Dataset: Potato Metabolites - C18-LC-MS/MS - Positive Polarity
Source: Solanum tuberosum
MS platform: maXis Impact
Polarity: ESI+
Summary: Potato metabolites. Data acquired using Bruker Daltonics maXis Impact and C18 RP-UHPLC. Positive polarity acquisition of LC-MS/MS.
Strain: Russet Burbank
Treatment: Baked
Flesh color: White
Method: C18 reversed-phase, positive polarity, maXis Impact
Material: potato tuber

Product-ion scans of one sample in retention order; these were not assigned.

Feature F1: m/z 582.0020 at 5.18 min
m/e	relative abundance
84.0824	12.66
86.0981	15.80
120.0821	17.38
129.1037	100.00
130.0514	20.90
147.0780	24.61
183.1151	10.46
183.1512	13.49
185.1669	32.15
201.1258	31.37
205.0992	10.09
207.1150	14.90
213.1615	11.32
229.1209	13.64
276.1739	16.64
313.1538	11.05
326.1747	21.73
341.1494	13.87
358.1763	17.44
491.2654	12.65
570.3301	38.53
571.3328	11.90

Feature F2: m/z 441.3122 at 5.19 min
m/e	relative abundance
86.0978	14.28
116.0716	35.23
117.0750	2.51
136.0758	2.56
185.1670	100.00
186.1701	11.74
213.1622	53.03
214.1649	7.73
229.1573	26.22
230.1601	2.99
269.1251	2.46

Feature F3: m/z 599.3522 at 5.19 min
m/e	relative abundance
86.0983	9.47
129.1032	16.61
136.0770	9.75
173.1304	55.32
174.1333	9.18
187.1094	100.00
188.1130	8.59
201.1260	10.22
230.0792	4.81
269.1906	4.06
287.1012	13.46
299.2130	5.63
356.1251	5.30
374.1335	4.06
384.3050	4.37
400.1847	4.24
412.2973	8.63
469.2080	8.52
470.2091	4.57
470.2749	4.48
572.3091	5.36
585.3068	5.63

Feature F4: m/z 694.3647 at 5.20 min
m/e	relative abundance
123.0454	3.65
165.0572	3.80
221.1303	3.46
222.1151	100.00
223.1182	12.81
236.1314	2.33
293.1895	23.34
294.1902	3.24
457.2333	2.84
457.7353	6.17
458.2365	6.23
493.2727	9.11
493.7750	5.87
531.3218	4.09
575.7980	2.21
603.3337	3.31
603.8332	2.86
612.3405	3.81
612.8400	2.54
686.3532	2.48
692.3516	2.08
694.3643	97.12

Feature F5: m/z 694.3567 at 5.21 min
m/e	relative abundance
112.1128	2.89
123.0447	5.46
165.0539	4.39
221.1279	2.79
222.1128	100.00
223.1157	13.12
236.1288	2.41
293.1862	26.27
294.1885	4.86
457.2284	2.50
457.7305	5.86
458.2336	3.98
493.2664	9.52
493.7676	4.46
531.3173	4.01
575.2911	3.13
603.3267	2.55
612.3334	3.57
685.8469	2.57
692.3409	2.23
692.8425	2.46
694.3558	93.41

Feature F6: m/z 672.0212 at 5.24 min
m/e	relative abundance
129.1025	16.75
157.0604	18.87
159.0780	6.98
169.1334	28.47
175.0704	23.17
185.1663	6.60
195.1114	6.91
197.1277	22.91
199.1088	6.60
201.1189	7.32
203.0652	55.57
229.1189	7.75
237.1317	8.97
254.1601	9.71
259.0929	6.48
274.1015	17.63
329.1422	6.48
425.2375	15.69
472.2858	100.00
473.2888	26.90
474.2914	6.54
546.9783	7.22

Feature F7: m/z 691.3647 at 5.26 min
m/e	relative abundance
167.0811	16.54
173.1272	60.21
183.1115	27.76
185.0905	26.39
201.1220	70.41
222.1110	37.70
231.1687	18.93
233.0936	90.19
261.0882	100.00
262.0909	11.77
312.1526	11.21
314.1505	19.09
332.2160	14.51
342.1443	17.54
360.1552	37.40
425.1820	46.34
426.1845	11.63
443.1923	71.48
444.1948	15.71
461.2016	30.15
542.2590	37.08
560.2695	17.52

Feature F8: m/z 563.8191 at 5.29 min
m/e	relative abundance
84.0813	4.68
86.0957	15.25
116.0687	41.89
120.0792	5.59
128.1039	8.06
129.1006	22.24
136.0736	5.23
141.1020	4.86
173.1261	100.00
174.1295	6.63
186.1202	6.07
201.1205	15.70
229.1498	4.99
241.1878	4.76
287.0943	19.29
356.1164	5.50
372.1824	8.55
400.1754	7.85
412.2831	10.18
469.1938	6.16
487.2080	4.78
555.3513	5.27

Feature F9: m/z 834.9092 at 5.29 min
m/e	relative abundance
120.0785	75.05
165.0995	29.39
173.1255	100.00
175.1160	28.54
200.0980	17.24
201.1204	84.23
202.1251	17.20
259.1026	14.09
276.1305	78.71
277.1231	22.90
288.1964	16.22
347.1657	32.50
348.1851	16.66
451.2581	15.54
476.2409	20.32
547.2798	26.64
548.2771	13.00
679.3439	16.04
734.8545	32.86
735.3510	16.77
807.3967	11.54
834.9081	21.37

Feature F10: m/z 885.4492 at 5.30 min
m/e	relative abundance
129.0992	30.82
159.0899	15.71
183.1485	19.90
186.1200	21.52
211.1437	17.08
298.1695	15.54
300.1147	13.23
371.1462	31.00
413.1954	22.53
425.2368	13.74
454.1895	21.76
472.1982	11.78
473.1984	11.70
484.2374	20.15
585.2752	24.33
662.3309	17.85
762.3911	15.37
762.8883	12.38
828.9109	16.48
882.4709	32.02
883.4672	33.46
885.4489	100.00

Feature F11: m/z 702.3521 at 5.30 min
m/e	relative abundance
129.0998	56.15
130.0477	33.67
147.0740	54.88
183.1458	66.80
185.0535	26.66
202.0806	20.95
211.1415	22.07
213.0457	17.69
229.1155	14.53
230.0736	93.80
246.1412	26.39
276.1661	14.43
298.1331	14.88
326.1658	100.00
327.1237	35.72
327.1688	25.68
491.2534	19.42
502.2905	22.52
503.2937	13.67
555.2305	15.47
587.8165	45.97
588.3177	30.18

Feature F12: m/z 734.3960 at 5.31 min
m/e	relative abundance
84.0448	30.35
86.0952	35.50
102.0519	29.88
110.0691	28.54
120.0792	100.00
127.0841	32.13
129.0996	65.38
130.1030	25.85
136.0733	28.76
171.1108	33.03
173.1245	98.00
200.1367	34.38
201.1199	53.03
244.1256	26.07
258.1413	28.32
276.1266	27.64
296.1899	27.20
368.2190	26.29
425.2369	30.10
442.2675	32.59
628.3454	39.55
682.3236	27.64

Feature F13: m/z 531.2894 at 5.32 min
m/e	relative abundance
84.0803	47.17
86.0946	50.10
104.0513	35.25
129.0999	65.38
132.0991	61.33
139.1217	22.78
173.1251	100.00
185.1242	25.02
195.1087	32.86
197.1607	29.91
201.1179	52.34
214.1874	32.06
215.1305	27.66
231.0956	23.58
231.1641	40.14
243.1293	41.33
259.0877	54.49
372.1671	48.05
390.1232	39.65
454.2539	28.61
472.2667	25.27
500.2625	40.04

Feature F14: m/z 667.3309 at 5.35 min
m/e	relative abundance
86.0957	27.64
130.0475	79.74
136.0735	35.77
141.0623	28.66
143.1143	24.50
147.0741	100.00
172.0703	23.08
186.0842	96.14
200.1362	36.52
228.1328	32.25
230.0729	45.87
249.1565	38.13
257.1562	82.32
260.1555	58.35
263.1361	45.21
285.1515	81.84
299.1686	22.42
321.1476	22.71
343.1566	37.65
349.1436	38.79
448.2104	23.36
627.2957	37.48

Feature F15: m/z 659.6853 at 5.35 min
m/e	relative abundance
86.0969	42.16
101.0703	41.82
110.0730	57.47
120.0767	42.85
129.1000	100.00
136.0730	42.16
157.1304	36.94
169.0928	53.66
169.1296	61.67
171.1076	36.60
177.0474	62.70
183.1479	50.54
186.1196	40.43
199.1048	38.67
208.1173	41.11
211.1414	83.25
215.1343	36.60
222.1078	69.34
235.1104	35.89
251.1433	42.16
415.1932	37.99
585.7684	36.94

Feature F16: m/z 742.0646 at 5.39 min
m/e	relative abundance
129.1010	6.76
169.1329	8.37
183.1483	6.45
185.0931	4.79
197.1272	9.24
203.0658	4.85
211.1417	6.16
237.1327	4.61
254.1599	4.88
274.1022	4.52
282.1064	4.55
300.1165	12.70
371.1551	7.01
425.2376	9.12
454.1916	8.01
472.2009	6.65
472.2848	100.00
473.2875	24.21
474.2890	5.57
704.0350	5.01
704.3682	7.63
742.0627	18.65

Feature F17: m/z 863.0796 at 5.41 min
m/e	relative abundance
86.0953	11.32
129.0992	15.20
136.0730	13.79
185.1622	77.39
199.1067	24.87
211.1432	13.09
213.1579	99.12
214.1604	15.20
227.0998	52.15
229.1533	19.86
298.1740	11.55
326.1703	34.81
326.2424	26.46
340.1849	16.09
385.2522	21.63
556.3165	19.74
701.8286	100.00
702.3297	70.61
702.8303	33.59
758.3684	30.10
758.8720	25.51
863.0737	12.96

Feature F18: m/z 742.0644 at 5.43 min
m/e	relative abundance
86.0981	14.10
110.0696	9.48
120.0797	11.89
129.1012	38.55
136.0736	12.16
157.0959	10.16
183.1492	10.09
185.0917	10.02
199.1092	15.23
211.1415	11.22
254.1582	13.56
300.1178	14.16
358.2056	9.62
371.1542	13.43
385.2610	10.55
425.2352	16.16
426.2411	10.42
472.1981	9.69
472.2846	100.00
473.2851	30.25
704.3750	9.69
742.0645	14.03

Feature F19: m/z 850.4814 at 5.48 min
m/e	relative abundance
102.0579	1.89
116.0672	2.07
129.0986	4.26
136.0691	1.78
159.0864	3.41
171.1100	1.70
183.1473	1.70
186.0777	1.74
201.1175	1.83
209.0951	2.13
211.1074	2.63
212.0929	2.15
213.1249	1.70
227.0965	1.74
261.1559	2.00
274.1137	2.24
328.1772	2.41
413.2325	1.74
563.2068	2.70
640.3304	1.72
753.3773	1.87
850.4794	100.00

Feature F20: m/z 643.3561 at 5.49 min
m/e	relative abundance
84.0810	17.63
86.0950	32.93
120.0779	31.69
129.0998	100.00
130.0474	25.29
136.0727	17.58
147.0743	44.19
157.1308	49.73
183.1455	15.59
185.1250	78.22
185.1614	21.98
201.1200	35.38
207.1096	18.99
229.1146	21.51
240.1313	16.39
298.1368	15.87
298.2070	31.74
326.1658	31.08
491.2554	17.33
502.2883	20.80
590.3224	15.72
640.3900	16.77

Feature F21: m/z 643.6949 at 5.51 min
m/e	relative abundance
86.0969	33.91
120.0798	54.59
129.0997	100.00
130.1048	27.78
141.1006	33.91
147.0730	36.40
147.1103	26.44
169.0957	75.29
169.1329	40.23
173.1295	28.93
186.1229	27.39
199.1064	41.77
200.1360	48.85
201.1263	39.84
211.1432	33.52
228.1306	98.68
265.1589	26.83
268.1638	34.11
288.1053	31.03
334.1722	62.06
444.2729	48.27
553.3279	26.05

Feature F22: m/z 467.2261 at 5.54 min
m/e	relative abundance
110.0711	74.12
120.0799	100.00
121.0823	15.71
129.1013	56.45
166.0881	14.32
171.1134	15.71
177.1022	17.36
181.0970	52.88
199.1073	23.35
200.1357	21.01
209.0934	31.08
217.0957	37.23
223.1559	17.97
243.1683	20.06
245.0898	17.44
251.1470	16.75
257.1359	17.19
260.1988	23.69
262.1179	27.95
285.1343	13.28
401.1891	16.06
429.1852	15.97

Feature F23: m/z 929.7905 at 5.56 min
m/e	relative abundance
86.0977	25.54
120.0797	36.30
129.1020	82.91
136.0750	31.32
159.0890	50.00
173.1288	67.87
183.1144	38.94
199.1651	36.30
201.1237	100.00
202.1194	26.59
229.1214	28.96
229.1550	61.33
245.1332	25.78
286.1791	45.26
296.1938	64.75
371.2358	45.53
416.2007	27.37
472.2561	35.52
871.4515	30.79
926.4758	27.10
927.4817	29.47
929.7871	57.62

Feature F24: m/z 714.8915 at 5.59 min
m/e	relative abundance
129.1014	10.80
157.0954	5.64
169.1331	10.41
183.1496	6.85
185.0932	6.79
197.1278	5.66
203.0653	8.06
263.1393	9.80
274.1027	5.79
300.1185	16.19
371.1523	10.77
378.7113	5.55
387.2240	6.52
425.2369	12.00
454.1893	8.07
472.2056	6.63
552.8286	100.00
553.3294	59.47
553.8324	26.56
554.3313	5.85
567.2757	5.82
585.2837	5.44

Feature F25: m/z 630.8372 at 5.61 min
m/e	relative abundance
84.0791	16.49
86.0951	28.03
120.0793	49.46
129.1002	45.04
166.0841	100.00
173.1248	16.58
183.1461	15.66
185.1617	45.68
201.1193	33.67
207.1090	26.88
211.1401	15.28
213.1555	22.22
228.1675	16.13
253.1148	75.83
254.1190	16.16
313.1459	16.39
326.1650	48.17
341.1410	17.22
358.1668	15.75
448.2390	17.87
456.2781	19.35
570.3149	38.11

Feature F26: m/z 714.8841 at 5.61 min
m/e	relative abundance
120.0785	11.80
129.1011	22.73
136.0720	9.99
157.0949	13.44
169.1312	21.51
187.1063	10.69
197.1261	16.31
199.1794	10.40
211.1397	11.10
298.1678	9.47
300.1159	18.47
371.1488	15.60
396.2219	10.75
425.2338	10.64
454.1862	12.92
472.1944	10.82
524.3007	10.82
548.3104	9.58
552.8211	100.00
553.3241	67.77
553.8234	18.87
585.2762	14.20

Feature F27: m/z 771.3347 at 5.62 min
m/e	relative abundance
145.0732	10.63
159.0894	85.50
169.0738	15.56
170.0566	30.08
171.0890	32.84
181.0945	22.05
187.0844	13.50
204.1090	25.00
209.0885	29.81
215.0787	41.28
217.0930	13.29
287.1354	12.61
314.1466	48.90
315.1470	16.43
316.1600	30.03
317.1649	10.82
359.1661	16.27
360.1506	100.00
361.1518	22.86
395.1648	54.10
396.1700	14.51
771.3329	19.78

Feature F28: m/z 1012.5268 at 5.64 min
m/e	relative abundance
211.1433	12.33
214.1176	11.42
244.0925	11.65
326.1697	33.01
343.1595	12.10
397.2444	11.38
425.2375	27.17
457.2010	29.08
537.2303	12.24
554.2547	11.53
556.3321	76.76
557.3361	27.54
650.3088	15.39
667.3385	18.46
765.3433	13.81
782.3641	38.87
783.3689	13.54
864.4092	16.54
881.4316	64.60
882.4361	27.03
1010.4553	12.13
1012.5250	100.00

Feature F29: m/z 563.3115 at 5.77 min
m/e	relative abundance
132.1011	2.86
183.1493	3.14
185.1640	6.38
187.1080	5.74
213.1595	5.43
216.0986	2.37
231.1700	2.70
244.0925	8.26
326.1706	10.15
327.2004	3.91
358.1359	4.86
456.2444	2.33
560.3945	100.00
561.3978	90.23

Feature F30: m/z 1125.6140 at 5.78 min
m/e	relative abundance
244.0925	12.73
326.1715	21.39
358.1337	15.08
425.2402	17.29
440.2137	10.80
456.2441	12.16
553.2618	10.59
556.3339	79.54
557.3367	19.53
570.2874	30.52
571.2908	13.42
667.3412	9.37
670.3755	10.89
780.4243	10.89
878.4304	9.19
895.4499	32.01
896.4539	14.56
977.4919	14.17
994.5175	38.33
995.5193	23.97
996.5276	8.52
1125.6152	100.00

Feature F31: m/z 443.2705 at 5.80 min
m/e	relative abundance
85.0291	4.08
129.0546	4.02
398.3417	100.00
399.3448	29.81
400.3481	4.55

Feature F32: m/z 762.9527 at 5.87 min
m/e	relative abundance
86.0970	15.26
141.1018	14.11
169.0973	38.01
173.1284	64.31
187.1443	37.62
201.1231	18.69
215.1386	27.61
245.1860	34.74
252.1345	100.00
253.1372	14.78
270.1447	67.87
365.2178	15.49
383.2289	16.26
412.2908	14.69
469.2033	13.09
514.3229	57.52
515.3278	17.38
631.8599	24.44
632.3596	17.75
640.8645	18.21
641.3625	14.21
688.4012	13.33

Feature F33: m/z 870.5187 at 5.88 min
m/e	relative abundance
126.0510	2.11
129.0582	2.06
129.1033	3.11
136.0764	2.68
138.0548	5.10
157.0961	2.66
168.0645	2.37
169.1347	2.18
183.1438	2.64
185.0877	2.68
204.0880	3.62
229.1206	2.23
245.1555	2.18
299.1713	2.06
413.3087	2.13
782.4558	2.44
867.4744	10.28
867.9509	2.25
868.5040	100.00
870.5135	40.14

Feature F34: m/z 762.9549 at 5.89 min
m/e	relative abundance
86.0967	26.59
129.1021	14.82
141.1018	13.77
169.0970	51.17
173.1286	77.69
187.1436	56.84
201.1228	27.12
215.1383	34.23
245.1857	33.25
252.1347	100.00
253.1361	20.45
270.1448	82.32
337.2231	13.38
365.2179	21.67
383.2289	19.24
412.2928	16.87
469.2016	16.08
487.2132	14.11
514.3226	51.66
515.3236	15.20
631.8557	22.14
632.3589	13.50

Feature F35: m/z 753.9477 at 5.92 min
m/e	relative abundance
86.0970	43.90
129.1007	23.94
141.1012	22.11
169.0974	33.37
173.1270	38.18
187.1442	42.99
201.1213	20.28
215.1393	29.49
226.1206	22.72
245.1860	35.21
252.1339	100.00
270.1451	65.19
355.2330	18.30
365.2177	18.75
383.2300	17.53
427.2494	16.24
451.1939	21.34
514.3213	39.79
554.2877	19.06
622.8545	23.71
623.3538	18.82
631.8552	18.90

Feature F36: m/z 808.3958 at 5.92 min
m/e	relative abundance
86.0959	15.11
120.0795	20.95
215.1396	15.22
216.0969	10.66
233.1489	37.16
251.1018	100.00
252.1042	20.26
263.1016	21.89
279.0971	60.64
280.1003	20.01
398.2023	10.77
426.1664	25.90
442.2678	12.40
541.1935	51.46
542.1990	18.26
612.2645	15.26
613.2874	13.49
631.3031	12.00
640.2604	48.00
641.2621	16.05
744.3867	18.30
753.3439	16.71

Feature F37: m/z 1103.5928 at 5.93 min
m/e	relative abundance
129.1019	3.20
138.0550	2.44
169.1342	3.27
186.1206	2.87
197.1262	4.08
204.0863	1.74
287.1725	1.75
329.1875	1.76
371.1553	1.97
425.2382	5.00
454.1984	2.49
472.1980	2.36
567.3564	3.43
568.3581	1.59
644.3240	2.00
866.4656	1.60
1038.5530	1.60
1090.0972	1.78
1094.0857	2.41
1094.5852	3.15
1099.5459	3.47
1103.5917	100.00

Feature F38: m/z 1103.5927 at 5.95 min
m/e	relative abundance
129.1028	7.14
169.1317	3.95
197.1275	5.28
204.0861	6.31
300.1211	4.60
425.2383	8.40
472.2006	4.01
509.2620	3.07
524.3020	6.10
543.2710	3.07
567.3602	6.40
568.3524	2.71
791.4099	4.16
867.4756	3.12
989.0247	3.07
1005.0419	2.65
1089.0819	2.71
1094.0861	3.48
1094.5957	4.95
1095.0981	2.92
1095.5931	3.74
1103.5903	100.00

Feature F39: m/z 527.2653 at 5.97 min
m/e	relative abundance
110.0717	44.73
120.0810	100.00
121.0838	10.56
129.1036	11.27
166.0869	33.86
173.1277	35.67
181.1061	5.79
183.1495	7.85
217.1331	30.81
218.1350	7.48
245.1257	10.15
253.0916	20.37
254.1002	5.79
265.1567	6.04
276.1438	8.19
326.1696	19.68
338.1794	16.14
368.1208	14.23
414.1906	6.26
414.6869	5.98
425.2411	10.77
470.7273	9.12

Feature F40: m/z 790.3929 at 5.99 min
m/e	relative abundance
86.0957	62.21
115.0886	38.89
120.0802	61.67
129.0566	47.78
129.1004	86.13
136.0764	60.55
166.0565	41.11
173.1255	53.32
183.1466	42.77
197.1256	51.66
201.1226	51.12
205.0790	43.33
215.1369	38.89
217.1337	100.00
245.1303	82.23
247.1440	38.89
265.1558	55.57
279.0976	44.43
344.1971	36.67
630.8446	39.45
669.8742	37.77
736.2961	37.77

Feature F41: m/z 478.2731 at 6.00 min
m/e	relative abundance
83.0486	2.55
85.0299	4.55
87.0079	5.33
98.0948	2.34
99.0447	2.65
105.0192	5.47
111.0441	9.71
127.0386	2.24
129.0547	18.77
129.1013	3.00
153.0527	3.30
157.0504	2.02
189.0751	2.66
215.0559	3.27
233.0654	3.30
255.0474	2.66
380.3323	4.47
398.3421	100.00
399.3444	36.21
400.3491	5.43
426.3333	3.22
437.7488	2.09

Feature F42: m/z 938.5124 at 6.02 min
m/e	relative abundance
189.0751	0.56
894.5193	8.93
895.5205	4.78
896.5230	1.21
938.5118	100.00

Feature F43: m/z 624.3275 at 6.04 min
m/e	relative abundance
120.0798	3.40
129.1016	7.55
173.1279	4.18
201.1224	2.89
217.1334	3.79
245.1279	4.15
269.9365	2.01
291.9416	2.43
331.9554	2.12
393.9706	6.07
413.9728	2.85
415.9706	2.65
455.9897	4.18
475.9927	4.80
477.9888	6.84
540.0054	15.53
558.0161	5.89
622.0289	100.00

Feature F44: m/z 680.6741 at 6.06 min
m/e	relative abundance
84.0792	15.67
99.0100	16.70
104.0539	22.27
120.0796	39.79
129.1021	59.81
136.0737	27.22
146.0648	34.64
147.1131	18.97
174.0551	23.71
185.0546	19.38
189.0840	18.14
200.1388	31.13
226.1133	18.14
240.1377	16.70
245.1290	17.11
303.0968	36.69
365.1055	19.38
514.2617	18.35
543.2934	16.49
622.0264	100.00
622.9875	16.08
678.3445	17.74

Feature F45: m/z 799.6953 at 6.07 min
m/e	relative abundance
86.0968	38.04
110.0713	16.87
136.0759	25.17
183.1512	26.42
185.1653	63.23
199.1085	30.71
201.1232	22.41
211.1447	32.91
213.1579	97.36
227.1018	56.01
228.1056	17.85
229.1173	24.49
245.1845	20.19
251.1040	16.87
253.1663	28.76
289.0820	24.49
326.1715	17.70
368.1911	27.51
514.3690	100.00
515.3706	36.38
558.2676	18.81
718.6322	18.12

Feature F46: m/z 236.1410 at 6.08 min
m/e	relative abundance
84.0788	4.11
86.0643	3.82
96.0840	3.94
97.0277	3.77
99.1059	3.30
107.0817	2.90
110.0197	2.09
114.0907	3.65
119.0903	2.95
123.1149	5.33
124.1138	8.63
136.0514	32.91
137.0602	2.72
138.0505	11.58
139.0512	2.32
139.0723	2.14
142.1226	100.00
143.1279	5.56
144.0400	2.61
150.8970	2.14
162.0658	2.14
187.0343	2.03

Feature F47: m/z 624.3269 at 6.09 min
m/e	relative abundance
120.0791	2.56
129.1020	4.55
173.1275	4.61
201.1213	2.51
217.1340	2.32
219.1497	2.62
245.1287	3.76
247.1425	2.30
289.9443	3.36
331.9534	3.22
344.1954	3.45
351.9570	2.98
393.9694	3.91
413.9767	3.83
415.9728	2.36
455.9839	4.54
475.9933	3.60
477.9880	6.75
540.0029	14.70
541.0055	3.56
558.0157	6.10
622.0273	100.00

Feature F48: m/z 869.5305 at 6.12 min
m/e	relative abundance
86.0968	4.41
129.1018	6.27
169.0984	5.13
185.1653	4.18
187.1441	4.10
201.1241	3.58
215.1373	3.58
217.1306	4.70
245.1287	10.42
245.1877	3.87
246.1312	3.98
252.1320	9.25
270.1454	6.90
282.1834	3.52
300.1897	3.72
344.1983	4.55
509.2761	7.02
514.3257	6.07
738.4401	4.12
866.5260	100.00
867.5273	76.17
869.5237	13.17

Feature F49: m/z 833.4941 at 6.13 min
m/e	relative abundance
86.0957	33.94
148.0607	36.16
169.0966	92.77
173.1295	35.74
199.1776	30.47
201.1248	31.57
227.1740	33.11
261.1450	100.00
282.1801	71.09
374.2283	26.00
395.2634	27.69
396.2655	18.36
554.8231	42.43
590.3385	64.79
590.8381	31.71
632.8848	24.76
646.8820	56.45
647.3807	39.65
655.3963	27.54
693.4639	18.49
703.4224	43.68
703.9233	32.96

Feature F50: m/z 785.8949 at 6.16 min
m/e	relative abundance
120.0806	24.08
166.0860	18.20
173.1289	65.97
174.1313	8.29
201.1232	26.20
217.1341	70.80
218.1367	12.13
219.1492	10.28
230.0769	9.39
245.1288	100.00
246.1312	19.13
247.1418	10.72
265.1548	37.70
316.2002	8.88
344.1964	39.82
345.1988	9.48
359.1202	9.39
430.1939	8.48
509.2752	47.85
510.2786	15.45
580.2847	11.53
580.7850	7.75

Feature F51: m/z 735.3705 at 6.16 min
m/e	relative abundance
120.0797	22.20
129.1018	14.27
166.0861	38.31
214.1199	13.29
217.1335	58.89
218.1357	13.83
219.1498	21.81
244.1275	10.17
245.1291	100.00
246.1308	14.84
265.1542	40.06
266.1565	10.76
316.2029	10.57
329.1453	12.66
344.1968	48.24
458.1937	10.57
509.2738	44.07
510.2767	10.22
515.7614	11.15
529.7609	14.56
603.2902	12.07
701.3090	22.11

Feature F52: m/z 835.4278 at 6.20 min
m/e	relative abundance
120.0797	23.07
166.0854	20.69
173.1286	24.76
183.1125	17.31
201.1231	35.33
217.1337	76.42
218.1363	15.12
219.1500	10.49
245.1286	100.00
246.1319	21.46
247.1446	13.76
265.1530	43.02
282.1806	21.64
316.2016	15.12
344.1968	46.73
345.2031	12.23
509.2755	83.98
510.2765	31.69
573.2749	14.16
629.8184	13.70
703.3518	12.84
703.8544	11.99

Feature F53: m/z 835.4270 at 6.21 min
m/e	relative abundance
120.0798	23.78
129.1022	9.68
166.0850	31.98
173.1270	22.50
183.1133	17.87
201.1231	32.50
217.1336	86.72
218.1364	14.54
219.1491	11.64
245.1276	100.00
246.1325	20.50
247.1411	9.83
265.1535	41.33
282.1795	16.74
329.1469	9.41
344.1960	42.24
345.1984	14.89
509.2744	77.00
510.2752	16.74
573.2764	10.66
629.8173	13.28
630.3195	8.66

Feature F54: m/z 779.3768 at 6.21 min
m/e	relative abundance
120.0791	20.13
129.1010	26.07
166.0877	20.52
167.0899	15.61
173.1273	79.35
174.1310	14.71
201.1225	31.10
217.1336	70.85
219.1505	14.84
245.1279	100.00
246.1301	39.75
247.1435	29.69
265.1537	54.44
266.1612	25.42
344.1961	43.36
359.1525	16.13
474.1913	21.17
509.2707	36.25
510.2778	19.23
574.2708	25.42
589.2059	15.10
736.2835	15.87

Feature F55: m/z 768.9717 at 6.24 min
m/e	relative abundance
86.0969	48.58
129.1017	19.62
141.1017	27.51
169.0965	80.22
173.1283	63.82
199.1796	22.33
201.1223	23.63
245.1858	100.00
246.1891	20.84
254.1860	19.76
282.1810	84.67
395.2629	27.78
412.2892	16.77
469.2034	24.85
526.3586	28.54
554.8228	17.24
555.3213	21.77
572.3036	17.24
590.3385	39.55
590.8414	23.78
646.8800	39.18
647.3862	17.65

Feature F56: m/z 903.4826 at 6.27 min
m/e	relative abundance
120.0814	100.00
165.1033	29.49
196.1319	30.57
229.1168	57.47
258.1096	44.87
259.1089	35.89
276.1340	61.96
357.1776	60.06
358.1679	35.69
375.1862	76.27
405.1786	32.91
509.2605	45.95
518.2618	36.11
522.2569	62.16
559.2942	34.62
615.3375	33.98
635.3417	28.86
860.9523	46.58
861.4580	29.71
875.9633	66.89
876.4628	66.02
894.4646	35.03

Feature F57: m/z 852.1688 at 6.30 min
m/e	relative abundance
86.0983	20.07
102.0578	11.87
115.0851	11.77
116.0705	100.00
120.0793	43.26
121.0847	14.45
125.0701	11.69
129.1038	20.42
130.0665	22.12
136.0759	54.35
142.1190	11.95
143.1198	15.43
155.0829	12.31
183.1494	12.13
185.0905	16.50
187.1442	63.43
188.1463	11.87
217.1337	36.04
245.1310	14.54
263.1392	14.99
356.1523	12.13
829.9667	11.60

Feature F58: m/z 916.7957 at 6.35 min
m/e	relative abundance
86.0958	32.35
130.0826	33.94
187.0673	32.81
218.0990	33.25
227.1718	35.96
228.1376	69.92
260.1946	42.53
261.0879	34.62
301.1125	36.43
373.2815	38.70
530.2281	39.36
574.7644	43.43
631.7782	45.24
673.3867	100.00
674.3917	33.25
697.2975	33.94
761.8151	47.07
772.4547	73.97
773.4528	35.06
818.3563	41.19
900.5096	69.24
901.5219	56.35

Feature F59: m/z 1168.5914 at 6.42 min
m/e	relative abundance
211.1049	35.96
228.1347	100.00
260.1988	32.81
357.1796	32.50
487.3232	28.71
542.2579	45.26
616.3685	40.38
673.3882	99.07
674.3918	67.53
772.4521	51.76
773.4625	40.70
900.5103	97.95
901.5197	63.72
999.5785	81.69
1000.5860	56.79
1074.9858	32.81
1075.4946	28.39
1112.6615	45.26
1113.6567	43.70
1139.5134	37.23
1140.0095	34.69
1168.5881	80.27

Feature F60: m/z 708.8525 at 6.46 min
m/e	relative abundance
120.0803	59.38
129.1020	25.54
165.0991	22.77
183.1130	33.62
185.0920	26.59
211.1073	24.46
215.1042	27.25
216.0974	49.15
229.1179	100.00
230.1163	20.00
244.0923	67.43
246.0867	22.13
247.1281	23.19
276.1311	56.15
326.1714	75.98
357.1733	39.99
358.1336	30.00
405.1802	19.36
425.2366	32.13
426.2497	21.91
440.2111	31.49
683.2999	23.83

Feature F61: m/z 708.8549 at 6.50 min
m/e	relative abundance
118.0873	19.30
120.0799	100.00
165.1025	23.57
183.1132	37.84
183.1491	18.23
216.0978	26.93
226.0807	16.69
229.1178	64.89
230.1164	17.44
241.0812	18.18
244.0932	65.23
247.1298	16.75
258.1090	26.90
259.1071	14.31
276.1349	49.58
326.1707	68.26
327.1738	19.27
357.1755	28.10
358.1371	40.50
405.1781	15.82
425.2394	21.53
440.2115	21.25

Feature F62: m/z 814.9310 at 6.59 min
m/e	relative abundance
86.0982	29.30
101.0722	27.15
120.0798	49.10
121.0826	24.65
165.1031	23.57
183.1108	29.47
185.1660	24.28
229.1183	100.00
244.0893	44.46
258.1058	46.78
276.1335	78.37
326.1672	28.93
327.2057	23.57
357.1754	65.19
358.1418	25.54
375.1872	30.54
389.2221	26.07
405.1784	38.21
425.2396	26.78
522.2545	29.81
570.2852	39.11
571.2937	23.03

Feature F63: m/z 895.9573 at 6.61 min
m/e	relative abundance
118.0843	37.38
120.0821	62.01
183.1114	28.44
194.1158	30.15
229.1190	52.44
233.1608	32.69
258.1101	40.14
276.1331	100.00
326.1695	52.64
357.1744	68.36
358.1646	40.55
375.1859	61.13
405.1783	42.04
487.2339	28.03
502.2437	34.81
522.2531	42.68
529.2531	45.65
551.7776	29.93
608.3135	45.43
635.3273	39.92
678.3112	50.10
810.3973	29.71
